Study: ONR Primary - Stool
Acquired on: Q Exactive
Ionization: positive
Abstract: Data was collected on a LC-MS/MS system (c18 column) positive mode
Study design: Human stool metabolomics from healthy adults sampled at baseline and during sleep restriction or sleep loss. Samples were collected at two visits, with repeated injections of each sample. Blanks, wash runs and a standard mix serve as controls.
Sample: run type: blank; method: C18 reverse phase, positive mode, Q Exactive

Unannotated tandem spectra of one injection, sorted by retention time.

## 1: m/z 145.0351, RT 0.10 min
122.0192/100
84.9599/25
121.9660/10
97.0077/8
118.9663/2
116.9659/2
126.9549/2
102.9701/2
100.1122/2
124.1107/2
104.0087/2

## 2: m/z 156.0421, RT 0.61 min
156.0423/100
113.9637/59
72.9375/49
131.9744/37
115.9640/31
90.9477/23
74.0967/21
114.9651/14
130.0628/13
74.9378/7
133.9744/6
132.9766/6
142.9668/4
134.0123/4
132.9585/3
129.1554/3
129.0848/3
94.0280/3

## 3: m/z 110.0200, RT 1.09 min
87.0041/100
96.0093/18
67.0546/12
88.0043/9
105.0034/5
81.0700/4
69.9342/3
69.0704/3
83.0605/3
72.9375/3
100.0244/3
77.9988/2
106.9274/2
55.0547/2
73.0094/2

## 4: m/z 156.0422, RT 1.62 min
156.0422/100
113.9635/41
72.9375/30
131.9744/21
74.0967/18
115.9639/18
90.9477/13
130.0632/12
132.9772/5
74.9377/5
97.0413/3
53.9396/3
114.9653/3
83.9078/3

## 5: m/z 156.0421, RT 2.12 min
156.0420/100
113.9637/55
72.9374/53
131.9741/31
115.9641/23
90.9476/22
74.0966/17
74.9376/12
114.9660/6
130.0630/6
73.9377/4
132.9753/4
133.9751/3
92.9484/3
125.8395/3

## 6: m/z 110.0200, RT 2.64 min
87.0041/100
96.0093/14
67.0546/5
77.9990/5
72.9374/2
88.0042/2
81.0700/2
55.0547/2
90.9477/2
105.0035/1
97.0098/1

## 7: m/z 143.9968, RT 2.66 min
84.9598/100
122.0192/56
102.9702/25
120.0235/22
97.0076/12
120.9808/12
121.9662/6
79.0180/4
134.0124/4
116.0017/2
56.9653/2
78.9971/1

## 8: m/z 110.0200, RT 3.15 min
87.0040/100
96.0093/14
77.9990/8
67.0546/7
72.9375/5
105.0032/3
81.0699/2
88.0042/2
97.0096/2
90.9476/1
83.0606/1
79.0542/1

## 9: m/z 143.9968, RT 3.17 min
84.9598/100
122.0192/69
102.9702/26
120.0235/19
97.0074/11
120.9808/9
121.9662/9
79.0181/6
134.0123/5
56.9652/4
88.0231/2
78.9972/2
116.0022/2
104.0085/1

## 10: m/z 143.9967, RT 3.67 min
84.9598/100
122.0191/65
102.9701/26
120.0237/16
97.0075/12
121.9662/10
120.9808/10
79.0178/8
88.0231/7
56.9652/5
134.0123/5
116.0018/2
97.9911/1
62.9294/1
78.9974/1
71.9522/1
70.0128/1
102.0125/1

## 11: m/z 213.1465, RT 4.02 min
213.1452/100
149.9404/26
88.0759/14
210.0728/8

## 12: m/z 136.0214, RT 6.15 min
136.0215/100
91.0542/7
109.0762/4
76.9282/3
93.0698/3
67.0546/2
95.0603/2
94.0653/2
70.9422/2
106.9555/2

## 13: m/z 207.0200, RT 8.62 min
115.9641/100
133.9746/36
184.0014/12
165.1137/7
165.9912/7
113.9635/5
116.9723/4
80.9481/4
156.9906/4
148.0870/4
124.0871/1
83.0606/1
166.0972/1

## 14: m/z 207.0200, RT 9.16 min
115.9640/100
133.9745/36
184.0010/13
165.9908/6
165.1134/6
116.9725/5
113.9637/3
156.9903/3
148.0868/3
124.0871/2
116.0528/2
166.0973/1
142.9749/1
138.9807/1

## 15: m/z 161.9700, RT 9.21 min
111.9682/100
123.0786/47

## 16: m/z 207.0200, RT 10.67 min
115.9641/100
133.9747/39
184.0021/12
165.9911/8
156.9907/6
116.9724/2
131.1109/2
70.0573/1
67.8870/1
67.8906/1

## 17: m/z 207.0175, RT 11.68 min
115.9641/100
133.9746/36
184.0015/13
165.9909/11
165.1140/6
116.9722/5
156.9911/2
148.0865/2
163.0436/1
172.1627/1
72.9800/1

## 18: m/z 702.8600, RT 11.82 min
226.9514/100
158.9637/59
90.9766/45
469.3144/7
153.1748/7
61.0322/6

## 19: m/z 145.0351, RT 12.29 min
122.0191/100
121.9661/52
84.9598/15
62.9294/9
97.0076/8
103.9554/6
102.9701/4
140.0296/2
120.9809/2
85.9631/1
78.9971/1
118.9672/1
104.0088/1
126.9553/1
